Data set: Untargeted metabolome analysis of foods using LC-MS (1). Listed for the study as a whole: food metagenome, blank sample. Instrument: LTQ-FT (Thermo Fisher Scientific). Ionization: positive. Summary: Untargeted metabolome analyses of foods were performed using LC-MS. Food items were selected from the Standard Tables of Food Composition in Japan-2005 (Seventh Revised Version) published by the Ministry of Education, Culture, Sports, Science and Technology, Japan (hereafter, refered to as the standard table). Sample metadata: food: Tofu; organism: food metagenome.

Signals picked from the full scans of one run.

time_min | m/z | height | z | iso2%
35.22 | 653.374 | 4.8e4 | - | -
35.22 | 815.715 | 4.4e4 | 1 | -
35.22 | 544.479 | 4.3e4 | - | -
35.22 | 562.070 | 4.3e4 | - | -
35.22 | 677.018 | 4.1e4 | - | -
35.22 | 734.194 | 4.1e4 | 3 | -
35.22 | 517.716 | 4.0e4 | - | -
35.22 | 747.086 | 3.7e4 | - | -
35.22 | 748.640 | 3.7e4 | - | -
35.22 | 560.320 | 3.7e4 | - | -
35.22 | 296.123 | 3.6e4 | - | -
35.22 | 734.030 | 3.2e4 | 3 | -
35.22 | 1087.284 | 2.8e4 | 3 | -
35.22 | 883.874 | 2.6e4 | - | -
35.22 | 674.480 | 2.5e4 | - | -
35.22 | 846.066 | 2.4e4 | - | -
35.22 | 613.689 | 2.3e4 | - | -
35.22 | 685.406 | 2.3e4 | - | -
35.22 | 424.959 | 2.2e4 | - | -
35.22 | 482.099 | 2.2e4 | - | -
35.25 | 685.318 | 7.7e4 | 1 | -
35.25 | 614.737 | 5.5e4 | - | -
35.25 | 612.644 | 5.2e4 | - | -
35.25 | 296.126 | 5.2e4 | - | -
35.25 | 562.949 | 5.0e4 | - | -
35.25 | 962.241 | 4.3e4 | - | -
35.25 | 881.035 | 4.3e4 | - | -
35.25 | 967.414 | 4.2e4 | - | -
35.25 | 959.674 | 4.0e4 | - | -
35.25 | 561.194 | 3.7e4 | - | -
35.25 | 880.834 | 3.3e4 | - | -
35.25 | 880.634 | 3.1e4 | - | -
35.25 | 673.218 | 3.0e4 | - | -
35.25 | 1100.540 | 3.0e4 | - | -
35.25 | 675.747 | 2.9e4 | - | -
35.25 | 610.565 | 2.9e4 | - | -
35.25 | 683.302 | 2.9e4 | 1 | -
35.25 | 481.132 | 2.8e4 | - | -
35.25 | 460.370 | 2.6e4 | - | -
35.25 | 653.573 | 2.4e4 | - | -
35.25 | 615.789 | 2.3e4 | - | -
35.25 | 483.719 | 2.2e4 | - | -
35.25 | 518.835 | 2.2e4 | - | -
35.28 | 613.818 | 6.2e4 | - | -
35.28 | 690.543 | 5.9e4 | - | -
35.28 | 681.250 | 4.6e4 | 1 | -
35.28 | 552.437 | 3.7e4 | - | -
35.28 | 394.602 | 3.4e4 | - | -
35.28 | 1127.629 | 3.1e4 | - | -
35.28 | 1124.107 | 3.1e4 | - | -
35.28 | 424.954 | 3.1e4 | - | -
35.28 | 839.161 | 2.8e4 | - | -
35.28 | 659.303 | 2.7e4 | - | -
35.28 | 1125.865 | 2.5e4 | - | -
35.28 | 881.230 | 2.4e4 | - | -
35.28 | 881.436 | 2.4e4 | - | -
35.28 | 1348.911 | 2.3e4 | - | -
35.28 | 1343.874 | 2.2e4 | - | -
35.31 | 653.577 | 2.7e4 | - | -
35.31 | 394.599 | 2.7e4 | - | -
35.31 | 460.365 | 2.1e4 | - | -
35.34 | 727.230 | 5.5e4 | 1 | 8
35.34 | 727.207 | 2.3e4 | 1 | -
35.42 | 739.518 | 2.4e4 | 3 | -
35.48 | 740.021 | 2.3e4 | - | -
35.58 | 644.111 | 1.0e5 | - | -
35.58 | 804.886 | 9.8e4 | 1 | -
35.58 | 804.635 | 9.8e4 | 2 | -
35.58 | 643.710 | 8.4e4 | 1 | -
35.58 | 644.311 | 6.2e4 | - | -
35.58 | 804.385 | 5.3e4 | 1 | -
35.58 | 644.511 | 3.6e4 | - | -
35.58 | 664.932 | 2.3e4 | - | -
35.61 | 739.358 | 5.9e4 | - | -
35.61 | 739.158 | 4.9e4 | 1 | -
35.61 | 739.757 | 3.0e4 | - | -
35.61 | 738.957 | 2.8e4 | 1 | -
35.65 | 739.558 | 4.6e4 | - | -
35.65 | 391.196 | 3.9e4 | 1 | -
35.65 | 616.132 | 3.1e4 | 2 | -
35.65 | 639.107 | 2.7e4 | - | -
35.68 | 678.071 | 3.3e4 | - | -
35.68 | 677.820 | 2.4e4 | 2 | -
35.71 | 406.207 | 2.5e4 | 1 | -
35.74 | 713.744 | 4.2e4 | - | -
35.77 | 606.742 | 3.6e4 | - | -
35.77 | 713.946 | 3.3e4 | - | -
35.77 | 606.943 | 3.2e4 | - | -
35.77 | 606.542 | 2.6e4 | - | -
35.77 | 444.504 | 2.6e4 | - | -
35.77 | 713.346 | 2.3e4 | 1 | -
35.80 | 471.090 | 4.7e4 | 1 | -
35.80 | 758.427 | 3.3e4 | - | -
35.80 | 713.546 | 3.3e4 | - | -
35.80 | 758.177 | 2.8e4 | 2 | -
35.83 | 591.333 | 9.1e4 | 3 | -
35.83 | 455.116 | 6.4e4 | 1 | -
35.83 | 887.244 | 5.8e4 | 1 | -
35.83 | 645.806 | 4.7e4 | 2 | -
35.83 | 695.266 | 3.2e4 | 1 | -
35.83 | 903.219 | 2.4e4 | 1 | -
35.86 | 646.057 | 4.1e4 | 2 | -
35.86 | 478.192 | 3.3e4 | 1 | -
35.86 | 424.172 | 2.7e4 | 1 | -
35.92 | 426.745 | 2.6e4 | - | -
35.98 | 578.882 | 2.6e4 | - | -
36.04 | 595.165 | 6.8e4 | 1 | -
36.04 | 542.776 | 3.3e4 | 2 | -
36.18 | 527.596 | 2.3e4 | 3 | -
36.18 | 618.298 | 2.3e4 | - | -
36.25 | 406.207 | 9.5e4 | - | -
36.29 | 709.112 | 1.0e5 | 2 | -
36.29 | 709.363 | 9.7e4 | - | -
36.29 | 708.862 | 5.9e4 | 1 | -
36.32 | 814.128 | 1.0e5 | 2 | -
36.32 | 814.379 | 8.7e4 | 1 | -
36.32 | 813.879 | 5.2e4 | 1 | -
36.39 | 829.912 | 2.3e4 | 2 | -
36.43 | 424.171 | 2.7e4 | 1 | -
36.43 | 374.108 | 2.4e4 | 1 | -
36.46 | 357.081 | 5.3e4 | 1 | -
36.49 | 771.034 | 5.4e4 | 3 | -
36.53 | 575.291 | 3.3e4 | - | -
36.53 | 718.861 | 2.4e4 | 2 | -
36.53 | 422.196 | 2.4e4 | 1 | -
36.56 | 575.491 | 2.9e4 | - | -
36.60 | 591.778 | 2.9e4 | - | -
36.60 | 591.528 | 2.4e4 | 2 | -
36.64 | 665.171 | 8.3e4 | 1 | 7
36.74 | 726.688 | 2.2e4 | 3 | -
36.77 | 571.129 | 4.7e4 | 1 | -
36.81 | 814.129 | 3.2e4 | 2 | -
36.81 | 427.136 | 2.5e4 | 1 | -
36.84 | 814.376 | 4.0e4 | - | -
36.98 | 738.357 | 2.2e4 | 1 | -
37.01 | 629.347 | 8.3e4 | 3 | -
37.01 | 473.015 | 2.2e4 | - | -
37.04 | 422.195 | 3.9e4 | 1 | -
37.04 | 562.640 | 2.7e4 | 3 | -
37.08 | 357.081 | 5.7e4 | 1 | -
37.08 | 374.108 | 3.2e4 | 1 | -
37.11 | 422.988 | 5.0e4 | - | -
37.14 | 422.737 | 4.9e4 | 2 | -
37.14 | 563.314 | 3.7e4 | 3 | -
37.14 | 455.255 | 2.8e4 | - | -
37.14 | 407.210 | 2.2e4 | - | -
37.17 | 665.171 | 7.8e4 | - | -
37.30 | 606.319 | 2.3e4 | - | -
37.33 | 506.192 | 2.8e4 | - | -
37.37 | 592.112 | 4.2e4 | - | -
37.37 | 521.129 | 4.0e4 | 1 | -
37.37 | 571.129 | 3.4e4 | 1 | -
37.37 | 739.889 | 2.8e4 | - | -
37.37 | 592.313 | 2.7e4 | - | -
37.37 | 591.911 | 2.4e4 | - | -
37.51 | 425.192 | 5.5e4 | 1 | -
37.54 | 709.595 | 3.3e4 | - | -
37.57 | 501.526 | 2.9e4 | - | -
37.61 | 427.136 | 4.2e4 | - | -
37.61 | 598.068 | 4.0e4 | - | -
37.61 | 411.163 | 3.7e4 | - | -
37.61 | 597.817 | 3.3e4 | 2 | -
37.61 | 443.100 | 2.9e4 | 1 | -
37.64 | 579.171 | 6.7e4 | 1 | 5
37.64 | 831.273 | 5.0e4 | 1 | 13
37.64 | 777.354 | 4.8e4 | 1 | 14
37.64 | 722.313 | 4.3e4 | 1 | 9
37.64 | 389.181 | 3.2e4 | 1 | -
37.64 | 801.313 | 2.5e4 | 1 | -
37.64 | 799.337 | 2.4e4 | 1 | -
37.64 | 926.460 | 2.2e4 | 1 | -
37.67 | 331.102 | 4.5e4 | 1 | -
37.70 | 580.308 | 4.3e4 | - | -
37.70 | 580.559 | 4.0e4 | - | -
37.70 | 580.058 | 3.3e4 | - | -
37.74 | 227.128 | 7.8e4 | 1 | -
37.74 | 483.766 | 3.8e4 | - | -
37.74 | 442.092 | 2.6e4 | - | -
37.77 | 645.345 | 8.9e4 | 1 | 4
37.80 | 506.192 | 5.8e4 | 1 | -
37.83 | 521.129 | 4.9e4 | 1 | -
37.86 | 1009.505 | 2.8e4 | 2 | -
37.90 | 574.171 | 2.8e4 | - | -
37.90 | 1009.755 | 2.4e4 | - | -
37.90 | 529.535 | 2.4e4 | - | -
37.93 | 1058.540 | 3.5e4 | 1 | 20
37.93 | 609.182 | 2.3e4 | 1 | -
37.96 | 437.144 | 7.7e4 | 1 | -
37.96 | 515.621 | 2.9e4 | 3 | -
37.96 | 688.011 | 2.7e4 | 3 | -
37.99 | 711.700 | 4.6e4 | - | -
38.03 | 722.904 | 5.5e4 | - | -
38.03 | 711.500 | 5.0e4 | 1 | -
38.03 | 711.301 | 4.6e4 | 1 | -
38.03 | 981.160 | 3.4e4 | - | -
38.03 | 981.493 | 3.0e4 | - | -
38.03 | 711.099 | 2.5e4 | 1 | -
38.03 | 723.305 | 2.4e4 | - | -
38.03 | 722.503 | 2.3e4 | 1 | -
38.06 | 722.704 | 5.1e4 | 1 | -
38.06 | 723.105 | 4.5e4 | - | -
38.06 | 583.646 | 3.0e4 | 3 | -
38.06 | 511.525 | 2.8e4 | 2 | -
38.06 | 711.901 | 2.4e4 | - | -
38.10 | 682.007 | 4.8e4 | 3 | -
38.10 | 513.197 | 2.5e4 | 1 | -
38.10 | 511.776 | 2.5e4 | - | -
38.17 | 579.171 | 2.9e4 | 1 | -
38.21 | 826.414 | 7.1e4 | 2 | -
38.24 | 1060.919 | 2.8e4 | - | -
38.24 | 1060.719 | 2.4e4 | - | -
38.27 | 884.099 | 5.3e4 | 2 | -
38.27 | 408.223 | 4.6e4 | 1 | -
38.27 | 883.933 | 3.7e4 | 3 | -
38.27 | 884.433 | 3.4e4 | - | -
38.27 | 445.266 | 3.2e4 | 1 | -
38.34 | 850.754 | 4.1e4 | 3 | -
38.34 | 850.587 | 2.2e4 | 3 | -
38.38 | 1020.903 | 2.4e4 | - | -
38.38 | 289.071 | 2.4e4 | 1 | -
38.41 | 961.066 | 2.5e4 | 1 | -
38.44 | 921.955 | 3.3e4 | 3 | -
38.44 | 801.226 | 3.1e4 | - | -
38.44 | 634.867 | 3.0e4 | - | -
38.44 | 634.616 | 2.2e4 | 2 | -
38.44 | 961.473 | 2.2e4 | - | -
38.48 | 1054.510 | 3.0e4 | 1 | -
38.52 | 536.270 | 9.7e4 | 1 | -
38.52 | 668.793 | 3.3e4 | - | -
38.52 | 1012.497 | 2.7e4 | - | -
38.52 | 779.924 | 2.7e4 | 3 | -
38.52 | 668.937 | 2.2e4 | - | -
38.55 | 780.091 | 5.0e4 | - | -
38.55 | 1013.102 | 2.5e4 | - | -
38.55 | 780.427 | 2.4e4 | - | -
38.55 | 668.651 | 2.3e4 | - | -
38.58 | 768.252 | 6.6e4 | - | -
38.58 | 768.085 | 5.4e4 | 3 | -
38.58 | 991.367 | 3.9e4 | 1 | 15
38.58 | 658.932 | 3.5e4 | - | -
38.58 | 1012.899 | 3.5e4 | - | -
38.58 | 658.503 | 3.4e4 | - | -
38.58 | 843.916 | 3.2e4 | 3 | -
38.58 | 1012.698 | 3.0e4 | - | -
38.58 | 888.609 | 2.2e4 | - | -
38.58 | 437.931 | 2.2e4 | 3 | -
38.62 | 658.646 | 5.7e4 | - | -
38.62 | 404.228 | 4.3e4 | 1 | -
38.62 | 768.586 | 4.3e4 | - | -
38.62 | 658.790 | 3.9e4 | - | -
38.62 | 391.284 | 2.3e4 | - | -
38.62 | 921.702 | 2.2e4 | - | -
38.65 | 765.891 | 6.5e4 | 1 | -
38.65 | 766.141 | 5.9e4 | - | -
38.65 | 765.641 | 3.3e4 | 1 | -
38.65 | 713.723 | 2.9e4 | 3 | -
38.65 | 766.391 | 2.7e4 | - | -
38.72 | 601.329 | 4.8e4 | 3 | -
38.72 | 451.248 | 3.9e4 | 2 | -
38.72 | 451.499 | 3.8e4 | - | -
38.79 | 1123.443 | 4.1e4 | - | -
38.79 | 1123.586 | 4.1e4 | - | -
38.79 | 1124.015 | 2.2e4 | - | -
38.82 | 419.250 | 4.1e4 | 1 | -
38.82 | 1123.728 | 3.9e4 | - | -
38.82 | 1123.299 | 3.0e4 | 1 | -
38.82 | 1123.870 | 2.5e4 | - | -
38.85 | 289.071 | 9.9e4 | 1 | -
38.85 | 918.268 | 2.6e4 | 1 | -
38.85 | 790.615 | 2.2e4 | 1 | -
38.85 | 468.150 | 2.1e4 | 1 | -
38.89 | 659.348 | 6.6e4 | - | -
38.89 | 791.017 | 5.5e4 | - | -
38.89 | 790.816 | 4.8e4 | 1 | -
38.89 | 791.217 | 3.9e4 | - | -
38.92 | 606.276 | 9.2e4 | 1 | -
38.92 | 659.182 | 6.1e4 | 3 | -
38.92 | 659.015 | 2.6e4 | 1 | -
38.99 | 874.932 | 2.3e4 | 3 | -
39.02 | 875.100 | 3.5e4 | 3 | -
39.02 | 1049.919 | 2.7e4 | 1 | -
39.02 | 1050.321 | 2.2e4 | - | -
39.10 | 553.635 | 2.7e4 | 3 | -
39.13 | 479.759 | 4.2e4 | 2 | -
39.17 | 480.010 | 4.3e4 | - | -
39.17 | 639.343 | 4.0e4 | 3 | -
39.21 | 686.814 | 5.4e4 | 2 | -
39.21 | 599.829 | 3.4e4 | - | -
39.21 | 794.381 | 2.7e4 | 1 | -
39.21 | 599.578 | 2.3e4 | 2 | -
39.24 | 972.430 | 2.4e4 | 1 | -
39.28 | 369.154 | 3.6e4 | 1 | -
39.28 | 791.334 | 2.2e4 | 1 | -
39.28 | 595.166 | 2.2e4 | 1 | -
39.28 | 713.873 | 2.1e4 | 2 | -
39.31 | 1150.479 | 3.3e4 | 1 | 18
39.31 | 773.324 | 3.2e4 | 1 | -
39.31 | 600.983 | 3.2e4 | 3 | -
39.31 | 714.125 | 2.5e4 | - | -
39.34 | 713.875 | 2.2e4 | 2 | -
39.38 | 549.160 | 1.0e5 | 1 | -
39.38 | 784.416 | 5.6e4 | 3 | -
39.41 | 539.234 | 4.8e4 | 1 | -
39.44 | 757.219 | 9.1e4 | 1 | 8
39.44 | 681.860 | 3.9e4 | 2 | -
39.44 | 456.213 | 3.2e4 | 1 | -
39.44 | 681.609 | 2.5e4 | 2 | -
39.58 | 1004.435 | 4.8e4 | 1 | 16
39.58 | 1129.163 | 3.3e4 | - | -
39.58 | 1128.762 | 3.0e4 | 1 | -
39.62 | 940.803 | 7.0e4 | 3 | -
39.62 | 940.635 | 4.8e4 | 3 | -
39.62 | 1128.962 | 3.2e4 | - | -
39.62 | 502.720 | 2.9e4 | 2 | -
39.62 | 682.170 | 2.7e4 | - | -
39.62 | 1129.363 | 2.4e4 | - | -
39.65 | 775.412 | 8.5e4 | 3 | -
39.65 | 775.914 | 7.0e4 | - | -
39.65 | 664.927 | 4.5e4 | - | -
39.65 | 930.495 | 4.4e4 | - | -
39.65 | 930.295 | 3.5e4 | 1 | -
39.65 | 930.897 | 3.1e4 | - | -
39.65 | 930.696 | 3.0e4 | - | -
39.65 | 665.214 | 2.3e4 | - | -
39.69 | 775.246 | 3.8e4 | 1 | -
39.69 | 907.288 | 3.1e4 | 3 | -
39.69 | 591.650 | 3.1e4 | 3 | -
39.69 | 664.784 | 2.8e4 | - | -
39.69 | 384.223 | 2.8e4 | - | -
39.69 | 941.454 | 2.6e4 | - | -
39.69 | 1088.745 | 2.6e4 | - | -
39.69 | 654.491 | 2.5e4 | - | -
39.72 | 916.087 | 9.6e4 | 1 | -
39.72 | 654.779 | 8.5e4 | - | -
39.72 | 763.406 | 6.9e4 | 1 | -
39.72 | 916.689 | 6.4e4 | - | -
39.72 | 655.065 | 4.9e4 | - | -
39.72 | 907.455 | 4.9e4 | 3 | -
39.72 | 916.889 | 3.9e4 | - | -
39.72 | 665.071 | 3.6e4 | - | -
39.72 | 915.888 | 3.4e4 | - | -
39.72 | 1088.945 | 2.2e4 | - | -
39.72 | 655.206 | 2.1e4 | - | -
39.75 | 654.922 | 8.7e4 | - | -
39.75 | 638.869 | 6.9e4 | - | -
39.75 | 654.636 | 6.2e4 | - | -
39.75 | 638.619 | 5.4e4 | 2 | -
39.75 | 1361.530 | 3.3e4 | 3 | -
39.75 | 655.209 | 2.9e4 | - | -
39.75 | 639.371 | 2.3e4 | - | -
39.78 | 549.161 | 4.5e4 | - | -
39.78 | 821.651 | 2.6e4 | 2 | -
39.81 | 681.167 | 9.3e4 | - | -
39.81 | 631.848 | 4.2e4 | 2 | -
39.81 | 632.099 | 4.0e4 | - | -
39.84 | 749.390 | 3.2e4 | 2 | -
39.87 | 879.970 | 3.7e4 | 2 | -
39.93 | 1044.799 | 2.9e4 | 3 | -
39.97 | 844.451 | 9.3e4 | 2 | -
39.97 | 488.308 | 3.2e4 | - | -
40.00 | 1022.490 | 2.7e4 | - | -
40.00 | 1022.689 | 2.7e4 | - | -
40.00 | 579.171 | 2.5e4 | 1 | -
40.06 | 759.851 | 3.0e4 | 2 | -
40.17 | 716.259 | 3.0e4 | 1 | -
40.27 | 1392.213 | 3.9e4 | 3 | -
40.31 | 1392.380 | 7.1e4 | 3 | -
40.49 | 407.191 | 2.5e4 | 1 | -
40.66 | 469.182 | 5.1e4 | 1 | -
40.73 | 1046.517 | 5.7e4 | - | -
40.73 | 475.218 | 4.1e4 | 1 | -
40.73 | 1046.717 | 4.0e4 | - | -
40.73 | 1046.115 | 3.6e4 | 1 | -
40.76 | 569.321 | 6.3e4 | 2 | -
40.76 | 1046.317 | 5.3e4 | 1 | -
40.86 | 326.181 | 4.4e4 | 1 | -
40.89 | 597.146 | 5.4e4 | 1 | -
40.92 | 715.709 | 2.5e4 | - | -
40.96 | 719.814 | 4.9e4 | - | -
40.96 | 858.649 | 3.1e4 | - | -
40.96 | 858.449 | 2.8e4 | - | -
40.96 | 858.850 | 2.1e4 | - | -
40.99 | 1006.938 | 9.5e4 | 1 | -
40.99 | 719.529 | 7.8e4 | - | -
40.99 | 1007.138 | 7.5e4 | 1 | -
40.99 | 838.947 | 6.7e4 | 1 | -
40.99 | 719.671 | 6.4e4 | - | -
40.99 | 1007.338 | 5.3e4 | - | -
40.99 | 719.385 | 4.9e4 | 1 | -
40.99 | 1007.538 | 3.2e4 | - | -
41.02 | 1006.737 | 5.7e4 | 1 | -
41.02 | 1006.537 | 2.5e4 | - | -
41.02 | 719.959 | 2.4e4 | - | -
41.17 | 587.235 | 3.1e4 | 1 | -
41.23 | 851.300 | 6.8e4 | - | -
41.23 | 851.134 | 6.2e4 | 3 | -
41.23 | 851.633 | 5.0e4 | - | -
41.23 | 730.117 | 4.8e4 | - | -
41.23 | 936.992 | 3.8e4 | 2 | -
41.26 | 729.830 | 7.1e4 | - | -
